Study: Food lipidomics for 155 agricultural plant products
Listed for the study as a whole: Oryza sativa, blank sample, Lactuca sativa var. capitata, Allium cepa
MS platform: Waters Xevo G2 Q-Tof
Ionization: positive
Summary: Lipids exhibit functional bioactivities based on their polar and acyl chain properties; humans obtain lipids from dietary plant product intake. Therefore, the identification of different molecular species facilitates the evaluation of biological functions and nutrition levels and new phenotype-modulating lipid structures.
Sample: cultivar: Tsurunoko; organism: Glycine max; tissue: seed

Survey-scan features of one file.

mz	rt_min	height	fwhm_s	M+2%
715.5142	12.14	5.9e2	2	-
1004.9628	12.14	8.1e2	6	-
872.7644	12.15	8.4e2	5	-
690.5151	12.15	9.0e2	1	-
190.9601	12.15	8.4e2	2	-
157.0875	12.15	6.0e2	4	-
227.2010	12.15	5.9e2	2	-
399.3507	12.16	1.3e3	3	-
901.7763	12.16	6.4e2	1	-
211.1347	12.16	8.7e2	7	-
902.8226	12.16	8.0e2	3	-
167.1044	12.16	6.4e2	3	-
399.3421	12.16	1.4e3	10	-
102.0918	12.16	7.9e2	3	-
371.3059	12.17	7.6e2	1	-
157.0841	12.17	5.9e2	4	-
139.0470	12.17	6.6e2	5	-
309.2292	12.17	5.9e2	3	-
171.1489	12.18	7.8e2	2	-
894.7524	12.18	7.3e2	2	-
239.1321	12.18	5.6e2	2	-
719.4557	12.18	6.0e2	4	-
902.7711	12.18	5.9e2	2	-
187.0933	12.18	5.4e2	2	-
188.9564	12.19	1.5e3	10	-
1005.9511	12.19	8.0e2	2	-
895.7608	12.19	7.9e2	2	-
896.7636	12.19	1.8e3	20	-
690.5060	12.19	1.1e3	6	-
207.1575	12.19	6.9e2	2	-
171.0991	12.19	6.0e2	1	-
896.7509	12.20	1.9e3	2	-
427.3768	12.20	1.8e3	25	-
874.7913	12.20	9.4e2	3	-
413.2652	12.20	7.6e2	7	-
1004.9442	12.20	7.2e2	4	-
227.1250	12.20	1.4e3	4	-
251.1863	12.20	1.8e3	3	-
188.9545	12.21	1.1e3	2	-
169.0853	12.21	1.1e3	8	-
371.3129	12.21	1.1e3	7	-
899.7824	12.21	8.0e2	2	-
716.5264	12.21	5.6e2	4	-
190.9586	12.21	1.3e3	7	-
103.1136	12.21	1.3e3	7	-
444.4053	12.21	8.6e2	5	-
195.1234	12.21	8.4e2	5	-
875.7854	12.21	6.7e2	4	-
279.1594	12.22	2.1e3	9	-
897.7930	12.22	9.0e2	3	-
450.3486	12.22	6.0e2	2	-
712.4804	12.22	5.5e2	3	-
171.1450	12.22	1.4e3	2	-
449.3372	12.22	6.6e2	4	-
195.1184	12.22	5.7e2	4	-
251.1836	12.23	1.7e3	5	-
874.7822	12.23	9.0e2	4	-
441.2881	12.24	6.3e2	1	-
876.8158	12.24	6.0e2	2	-
898.8013	12.24	1.6e3	1	-
449.3481	12.24	9.6e2	1	-
269.1740	12.24	8.7e2	1	-
485.4387	12.24	6.1e2	2	-
227.2030	12.24	5.6e2	1	-
899.7676	12.25	8.0e2	2	-
279.1601	12.25	1.9e3	6	-
897.7550	12.25	8.1e2	1	-
155.1067	12.25	7.5e2	2	-
207.1565	12.25	6.0e2	2	-
715.5151	12.25	5.7e2	6	-
188.9588	12.26	1.7e3	16	-
226.1788	12.26	5.4e2	2	-
420.3194	12.26	1.4e3	7	-
213.1139	12.26	9.1e2	2	-
478.3632	12.26	7.6e2	2	-
293.1986	12.26	5.7e2	1	-
139.0461	12.27	1.2e3	1	-
183.1013	12.27	9.7e2	9	-
229.1419	12.27	7.0e2	2	-
691.4970	12.27	6.8e2	3	-
261.1464	12.27	6.0e2	2	-
246.1657	12.27	5.7e2	2	-
894.7566	12.27	9.9e2	1	-
157.0879	12.27	9.9e2	2	-
195.1376	12.27	6.2e2	1	-
123.0811	12.27	6.1e2	3	-
876.7857	12.27	6.0e2	2	-
129.1016	12.28	1.4e3	7	-
251.1787	12.28	8.7e2	2	-
444.3992	12.28	7.0e2	9	-
477.3633	12.29	7.1e2	3	-
413.2655	12.29	5.7e2	1	-
171.1312	12.29	7.4e2	1	-
384.3486	12.29	6.0e2	2	-
902.8121	12.30	1.1e3	3	-
874.7719	12.30	9.3e2	3	-
900.7961	12.30	1.6e3	8	-
171.1483	12.30	1.0e3	3	-
188.9560	12.31	1.4e3	3	-
449.3302	12.31	1.1e3	3	-
